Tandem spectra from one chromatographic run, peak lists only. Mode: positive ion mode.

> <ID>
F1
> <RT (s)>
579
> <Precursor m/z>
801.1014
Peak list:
173.154 [999] 115.113 [329] 233.175 [310] 117.093 [225] 231.196 [219]
429.280 [200] 799.590 [192] 175.134 [140] 601.419 [139] 371.241 [112]
174.157 [103] 798.603 [96] 289.239 [92] 99.081 [88] 446.322 [82]
797.625 [77] 370.265 [76] 159.142 [70] 157.122 [67] 311.222 [67]
430.289 [65] 135.100 [64] 487.269 [64] 487.314 [62] 561.396 [62]
291.220 [61] 445.394 [61] 617.420 [61] 791.587 [60] 369.259 [57]
485.335 [57] 486.345 [56] 215.167 [54] 603.405 [54] 463.368 [53]
544.378 [53]
$$$$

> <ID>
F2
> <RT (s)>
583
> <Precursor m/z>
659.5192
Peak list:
361.233 [999] 309.279 [942] 347.219 [787] 659.523 [288] 310.283 [253]
362.238 [223] 317.170 [203] 345.241 [175] 348.222 [157] 657.533 [126]
129.058 [76] 657.487 [74] 101.075 [72] 124.960 [72] 62.911 [70]
235.134 [70] 374.244 [70] 175.161 [66] 285.930 [66] 656.521 [66]
461.237 [65] 308.266 [63] 321.172 [63] 349.240 [63] 595.490 [63]
655.568 [63] 117.094 [61] 197.084 [61] 222.154 [61] 295.126 [61]
361.147 [61] 492.244 [61] 551.325 [61] 656.540 [61] 657.450 [61]
148.048 [59]
$$$$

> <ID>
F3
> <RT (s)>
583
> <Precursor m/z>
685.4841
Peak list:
683.542 [999] 505.333 [192] 117.092 [133] 375.213 [128] 233.176 [122]
175.137 [115] 291.215 [114] 447.292 [114] 429.285 [111] 679.457 [109]
389.252 [88] 431.279 [86] 313.202 [80] 401.226 [79] 377.226 [77]
564.384 [73] 438.286 [72] 448.295 [71] 682.559 [71] 563.370 [70]
621.416 [65] 255.161 [63] 661.439 [62] 347.220 [61] 467.313 [61]
345.215 [60] 371.241 [57] 135.103 [55] 506.339 [55] 399.208 [53]
157.121 [52] 207.138 [52] 387.250 [52] 545.364 [51]
$$$$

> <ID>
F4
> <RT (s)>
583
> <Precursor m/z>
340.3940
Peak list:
340.395 [999] 101.058 [71] 254.172 [64]
$$$$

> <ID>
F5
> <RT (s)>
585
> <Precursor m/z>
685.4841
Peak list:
683.543 [999] 117.092 [394] 175.133 [391] 403.242 [391] 505.334 [380]
375.218 [356] 389.254 [354] 563.378 [354] 447.294 [349] 679.457 [345]
621.419 [340] 448.296 [324] 467.304 [307] 431.278 [296] 313.199 [293]
87.046 [263] 409.266 [247] 487.326 [224] 631.469 [193] 157.126 [170]
186.126 [168] 345.205 [161] 438.789 [149] 221.151 [147] 371.239 [147]
233.174 [144] 525.343 [144] 209.159 [137] 99.082 [135] 149.097 [133]
151.113 [133] 343.221 [133] 351.225 [133] 429.277 [133] 506.341 [133]
561.362 [128]
$$$$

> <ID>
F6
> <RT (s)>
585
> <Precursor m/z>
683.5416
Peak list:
683.540 [999] 505.339 [303] 563.375 [290] 447.292 [271] 679.457 [258]
117.093 [255] 175.135 [249] 87.043 [240] 621.414 [230] 313.196 [224]
118.096 [214] 233.175 [205] 389.253 [203] 149.096 [185] 371.247 [180]
151.116 [171] 409.269 [157] 564.370 [157] 438.286 [146] 345.203 [139]
331.209 [137] 506.329 [137] 583.385 [135] 99.085 [132] 487.323 [132]
554.371 [123] 467.315 [116] 115.075 [114] 403.244 [114] 495.256 [114]
448.297 [112]
$$$$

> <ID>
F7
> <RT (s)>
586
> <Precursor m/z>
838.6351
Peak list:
173.154 [999] 117.093 [408] 231.196 [303] 115.113 [252] 175.132 [209]
233.174 [178] 289.238 [121] 311.218 [113] 369.260 [92] 283.263 [91]
371.241 [91] 307.250 [89] 429.283 [89] 249.208 [78] 445.318 [78]
312.293 [74] 313.205 [74] 232.201 [72] 545.359 [65] 291.219 [63]
335.187 [63] 174.157 [57] 555.394 [56] 191.167 [55] 387.269 [55]
176.137 [54] 561.397 [53] 101.096 [52] 251.184 [50] 87.046 [50]
185.135 [50] 314.210 [50] 601.405 [50] 836.555 [50]
$$$$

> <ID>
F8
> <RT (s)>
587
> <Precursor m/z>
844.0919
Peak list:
844.093 [999] 173.155 [206] 115.113 [84] 231.196 [61] 429.283 [57]
841.617 [57] 243.175 [54] 445.314 [50] 233.178 [43] 289.238 [39]
387.268 [35] 232.199 [35] 313.198 [34] 174.157 [34] 214.157 [33]
488.329 [32] 371.238 [32] 115.078 [31] 283.261 [31] 842.590 [31]
428.304 [29] 372.247 [25] 255.159 [24] 841.122 [24] 369.259 [24]
117.093 [23] 175.133 [21] 487.330 [21] 118.096 [20] 157.124 [20]
311.219 [20]
$$$$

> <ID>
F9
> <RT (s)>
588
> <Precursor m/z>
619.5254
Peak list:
619.524 [999] 540.011 [368] 477.986 [287] 558.018 [156] 413.980 [108]
311.285 [89] 329.160 [83] 617.477 [75] 475.987 [73] 347.217 [72]
617.450 [69] 415.970 [67] 87.975 [64] 99.081 [64] 616.936 [61]
110.110 [59] 168.013 [58] 189.122 [58] 333.221 [58] 212.914 [55]
395.955 [55] 574.349 [55] 152.968 [53] 235.124 [53] 393.969 [53]
409.288 [53] 196.974 [52] 345.271 [52] 123.082 [50] 478.989 [50]
562.462 [50] 183.054 [48] 243.134 [48] 285.951 [48] 307.961 [48]
191.962 [47]
$$$$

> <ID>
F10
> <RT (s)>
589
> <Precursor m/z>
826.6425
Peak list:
826.642 [999] 173.153 [261] 485.289 [211] 283.267 [201] 311.297 [185]
824.615 [172] 117.091 [133] 291.219 [133] 539.428 [123] 593.380 [117]
823.613 [112] 473.393 [107] 529.415 [107] 570.971 [107] 415.244 [102]
497.297 [102] 175.134 [99] 219.059 [99] 325.315 [99] 189.121 [97]
411.370 [97] 518.351 [97] 616.457 [97] 233.176 [94] 531.340 [94]
166.098 [91] 211.098 [91] 457.323 [91] 367.219 [89] 617.359 [89]
89.066 [86] 90.980 [86] 137.091 [86] 227.198 [86] 284.271 [86]
352.188 [86]
$$$$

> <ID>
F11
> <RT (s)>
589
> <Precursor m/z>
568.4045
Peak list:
563.374 [999] 371.245 [850] 313.200 [797] 173.156 [786] 379.750 [691]
117.094 [542] 429.282 [531] 566.614 [510] 447.297 [500] 155.074 [489]
259.129 [468] 283.283 [457] 553.889 [436] 435.246 [425] 544.388 [414]
369.258 [393] 389.262 [393]
$$$$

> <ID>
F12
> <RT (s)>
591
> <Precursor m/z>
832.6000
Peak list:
173.154 [999] 117.092 [448] 231.198 [338] 233.175 [290] 429.286 [221]
175.132 [216] 115.111 [211] 832.606 [198] 311.221 [178] 174.157 [176]
349.259 [164] 829.619 [128] 307.264 [122] 309.277 [121] 661.449 [115]
313.197 [112] 232.198 [110] 247.197 [106] 289.237 [103] 369.263 [101]
347.293 [97] 543.378 [92] 159.138 [90] 125.098 [88] 234.180 [88]
387.275 [86] 427.302 [85] 503.350 [83] 601.427 [81] 371.238 [79]
388.273 [79] 485.353 [79] 776.559 [76] 175.163 [74] 678.518 [74]
828.729 [72]
$$$$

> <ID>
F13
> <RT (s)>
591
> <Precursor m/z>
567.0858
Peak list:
430.284 [999] 369.255 [842] 233.175 [715] 173.153 [656] 561.395 [578]
231.198 [558] 282.285 [480] 445.310 [470] 563.369 [460] 389.249 [441]
387.244 [431] 554.391 [421] 505.334 [411] 565.468 [411] 505.276 [392]
488.322 [382]
$$$$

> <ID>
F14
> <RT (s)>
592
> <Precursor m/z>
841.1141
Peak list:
173.155 [999] 231.196 [367] 115.113 [365] 117.092 [265] 214.157 [224]
233.175 [185] 371.241 [147] 175.134 [145] 185.135 [140] 174.157 [129]
289.237 [124] 369.261 [108] 487.325 [108] 429.284 [107] 243.177 [102]
311.220 [100] 445.315 [83] 485.344 [80] 347.279 [68] 427.304 [62]
291.216 [62] 232.200 [60] 543.386 [57] 116.117 [54] 387.272 [49]
159.138 [48] 545.365 [47] 272.197 [46] 313.200 [46] 115.078 [44]
234.178 [43] 503.354 [43]
$$$$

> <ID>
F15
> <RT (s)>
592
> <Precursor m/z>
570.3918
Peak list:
570.393 [999] 173.152 [174] 563.377 [86] 427.297 [83] 543.379 [79]
371.240 [76] 487.317 [73] 429.283 [71] 503.307 [71] 369.261 [64]
383.313 [62] 387.266 [62]
$$$$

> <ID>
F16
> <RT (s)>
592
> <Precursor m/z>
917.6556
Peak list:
309.283 [999] 915.688 [599] 117.091 [521] 621.417 [495] 409.265 [439]
496.331 [400] 233.175 [390] 389.253 [377] 447.295 [373] 115.077 [367]
291.217 [344] 175.135 [341] 467.315 [328] 563.375 [318] 679.456 [311]
496.839 [298] 853.587 [298] 554.371 [295] 157.125 [291] 429.279 [285]
854.592 [282] 737.497 [275] 641.439 [272] 913.675 [272] 912.630 [269]
409.773 [265] 505.337 [256] 699.488 [252] 670.449 [249] 699.994 [249]
612.405 [246] 911.621 [246] 917.661 [242] 331.227 [236] 583.387 [226]
728.997 [216]
$$$$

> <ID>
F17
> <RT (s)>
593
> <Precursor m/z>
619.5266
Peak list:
619.526 [999] 540.009 [488] 477.987 [254] 455.988 [159] 245.927 [133]
393.970 [133] 616.464 [123] 269.938 [121] 476.012 [121] 413.967 [116]
204.975 [106] 554.368 [106] 617.461 [101] 253.109 [98] 291.937 [98]
558.019 [98] 185.004 [93] 392.039 [93] 116.114 [91] 307.265 [91]
209.114 [88] 288.959 [88] 589.371 [86] 269.100 [83] 287.953 [83]
311.946 [83] 400.055 [83] 495.005 [83] 559.049 [83] 225.105 [81]
235.134 [81] 308.304 [81] 321.138 [81] 335.182 [81] 391.198 [81]
445.340 [81]
$$$$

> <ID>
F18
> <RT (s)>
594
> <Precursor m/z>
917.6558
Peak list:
409.268 [999] 309.280 [872] 438.287 [668] 233.174 [647] 175.134 [627]
915.682 [622] 496.329 [617] 795.543 [586] 87.046 [581] 447.292 [566]
554.377 [540] 157.123 [535] 853.582 [535] 117.093 [530] 737.502 [510]
371.245 [504] 612.413 [494] 505.337 [454] 525.852 [449] 583.891 [428]
679.459 [428] 914.671 [413] 115.075 [398] 912.636 [398] 641.437 [392]
310.284 [377] 621.425 [377] 564.372 [367] 603.398 [367] 380.250 [357]
438.791 [352] 267.172 [336] 331.229 [311] 467.307 [311] 313.203 [285]
816.068 [285]
$$$$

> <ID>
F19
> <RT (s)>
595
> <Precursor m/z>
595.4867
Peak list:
595.490 [999] 593.509 [497] 570.719 [99] 125.138 [89] 570.064 [85]
283.165 [81] 248.237 [69] 347.152 [69] 292.238 [67] 335.294 [65]
592.581 [65] 251.202 [63] 358.880 [63] 394.201 [63] 522.286 [63]
147.003 [61] 195.971 [61] 221.110 [61] 111.946 [59] 282.135 [59]
593.405 [59] 570.389 [57] 226.951 [53] 525.348 [51] 259.092 [47]
593.367 [45] 368.941 [41]
$$$$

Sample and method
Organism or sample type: Homo sapiens
Mass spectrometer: maXis
Sample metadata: method: reverse phase C18, ESI positive, maXis Impact HD; material: hand skin swab; extract: methanol 100%; time: clinic visit; clinical group: transplant recipients, chronic illness; treatment: immunosuppressant therapy after organ transplant; side: Right
Data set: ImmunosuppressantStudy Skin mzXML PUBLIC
